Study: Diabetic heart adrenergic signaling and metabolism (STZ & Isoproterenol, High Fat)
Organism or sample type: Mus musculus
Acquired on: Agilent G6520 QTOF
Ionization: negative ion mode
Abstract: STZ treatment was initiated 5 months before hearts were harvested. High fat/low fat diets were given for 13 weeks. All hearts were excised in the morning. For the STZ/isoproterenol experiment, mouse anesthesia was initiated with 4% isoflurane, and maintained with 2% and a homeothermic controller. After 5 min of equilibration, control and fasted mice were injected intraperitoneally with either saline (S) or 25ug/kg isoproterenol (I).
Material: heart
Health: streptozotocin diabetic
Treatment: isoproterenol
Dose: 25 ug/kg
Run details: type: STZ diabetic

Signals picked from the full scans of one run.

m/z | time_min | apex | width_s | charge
745.489 | 4.61 | 3.9e4 | 26 | 1
223.165 | 4.62 | 2.6e4 | 16 | 1
507.264 | 4.62 | 8.8e3 | 20 | 1
213.181 | 4.64 | 6.0e3 | 17 | 1
483.267 | 4.76 | 5.2e3 | 18 | 1
243.191 | 4.77 | 7.4e3 | 15 | 1
135.028 | 4.81 | 5.4e4 | 27 | 1
199.166 | 4.81 | 1.8e4 | 16 | 1
241.176 | 4.81 | 1.3e4 | 16 | 1
164.068 | 4.82 | 2.3e4 | 28 | 1
295.222 | 4.82 | 1.9e4 | 21 | 1
297.237 | 4.82 | 7.0e3 | 23 | 1
152.040 | 4.84 | 6.3e3 | 94 | -
816.517 | 4.86 | 6.4e3 | 42 | -
203.078 | 4.91 | 1.0e4 | 22 | 1
153.016 | 4.92 | 6.5e3 | 11 | 1
197.150 | 4.92 | 4.5e3 | 18 | 1
239.160 | 4.96 | 2.5e4 | 18 | 1
125.015 | 4.96 | 1.2e4 | 42 | -
911.606 | 4.96 | 4.8e3 | 41 | 1
188.017 | 5.02 | 1.1e4 | 85 | -
299.081 | 5.07 | 5.0e3 | 68 | -
228.076 | 5.07 | 4.5e3 | 37 | -
822.534 | 5.07 | 4.3e3 | 37 | -
284.110 | 5.09 | 5.2e3 | 66 | -
148.040 | 5.11 | 1.0e4 | 37 | -
821.518 | 5.11 | 7.5e3 | 28 | -
293.171 | 5.14 | 1.5e4 | 20 | 1
88.039 | 5.17 | 5.5e4 | 76 | -
283.107 | 5.22 | 3.6e4 | 69 | -
215.160 | 5.24 | 8.8e3 | 22 | -
112.049 | 5.30 | 9.6e3 | 69 | 1
213.144 | 5.37 | 1.5e4 | 19 | 1
171.134 | 5.40 | 1.1e4 | 21 | 1
935.605 | 5.42 | 3.9e4 | 45 | 1
268.070 | 5.47 | 2.2e4 | 40 | -
303.044 | 5.47 | 9.2e3 | 39 | -
420.116 | 5.47 | 7.0e3 | 33 | -
367.350 | 5.47 | 5.3e3 | 37 | 1
937.611 | 5.52 | 7.3e3 | 44 | 1
267.068 | 5.55 | 1.8e5 | 39 | -
114.053 | 5.59 | 1.1e4 | 46 | 1
291.161 | 5.60 | 1.3e4 | 34 | 1
1072.613 | 5.64 | 5.1e3 | 42 | 1
325.025 | 5.69 | 6.0e3 | 43 | -
179.052 | 5.82 | 1.9e4 | 75 | 1
428.170 | 5.82 | 8.2e3 | 31 | -
157.119 | 5.85 | 4.3e4 | 22 | 1
747.503 | 5.87 | 9.1e4 | 48 | 1
59.013 | 5.87 | 5.9e3 | 65 | -
864.558 | 5.93 | 1.1e5 | 47 | -
836.527 | 5.93 | 7.8e3 | 44 | 1
220.114 | 5.93 | 6.7e3 | 61 | -
745.467 | 5.95 | 4.5e3 | 46 | -
865.561 | 6.00 | 6.0e4 | 48 | -
866.546 | 6.00 | 5.3e4 | 48 | -
804.534 | 6.00 | 5.3e3 | 46 | 1
881.501 | 6.00 | 5.2e3 | 43 | -
840.517 | 6.02 | 5.4e4 | 83 | 1
221.077 | 6.03 | 6.6e3 | 21 | -
867.544 | 6.05 | 2.3e4 | 49 | -
146.078 | 6.05 | 2.2e4 | 64 | 1
842.522 | 6.08 | 2.6e4 | 115 | -
187.129 | 6.10 | 1.0e4 | 22 | 1
196.070 | 6.10 | 6.1e3 | 60 | 1
868.547 | 6.12 | 8.4e3 | 85 | -
890.572 | 6.12 | 6.2e3 | 47 | -
843.525 | 6.13 | 1.1e4 | 125 | -
774.527 | 6.20 | 1.8e4 | 163 | -
893.579 | 6.20 | 7.4e3 | 28 | 1
773.517 | 6.27 | 1.6e4 | 58 | -
143.104 | 6.43 | 6.0e3 | 22 | 1
377.078 | 6.48 | 6.5e3 | 124 | 1
857.500 | 6.56 | 9.1e3 | 43 | 1
883.516 | 6.58 | 9.7e3 | 47 | -
848.566 | 6.63 | 1.2e4 | 50 | -
884.518 | 6.65 | 5.3e3 | 48 | -
786.491 | 6.66 | 4.0e4 | 49 | -
824.522 | 6.70 | 8.2e3 | 47 | -
787.495 | 6.71 | 2.0e4 | 48 | 1
825.524 | 6.75 | 4.3e3 | 47 | -
850.561 | 6.83 | 8.1e3 | 77 | -
849.569 | 6.83 | 6.1e3 | 54 | -
859.516 | 6.90 | 6.0e3 | 48 | -
826.531 | 6.96 | 5.6e3 | 90 | -
242.074 | 6.96 | 4.3e3 | 73 | -
833.502 | 7.03 | 4.5e3 | 54 | -
851.563 | 7.06 | 4.5e3 | 79 | -
180.062 | 7.11 | 2.0e4 | 50 | -
816.543 | 7.15 | 2.0e4 | 86 | 1
844.537 | 7.16 | 4.5e3 | 155 | -
793.523 | 7.23 | 7.0e3 | 66 | -
852.557 | 7.24 | 4.3e3 | 81 | -
794.517 | 7.28 | 6.2e3 | 69 | 1
819.539 | 7.29 | 7.8e3 | 77 | -
792.519 | 7.31 | 1.4e4 | 73 | -
643.277 | 7.31 | 4.3e3 | 29 | -
818.537 | 7.34 | 1.6e4 | 79 | -
210.003 | 7.34 | 4.5e3 | 17 | -
145.083 | 7.36 | 4.4e3 | 16 | -
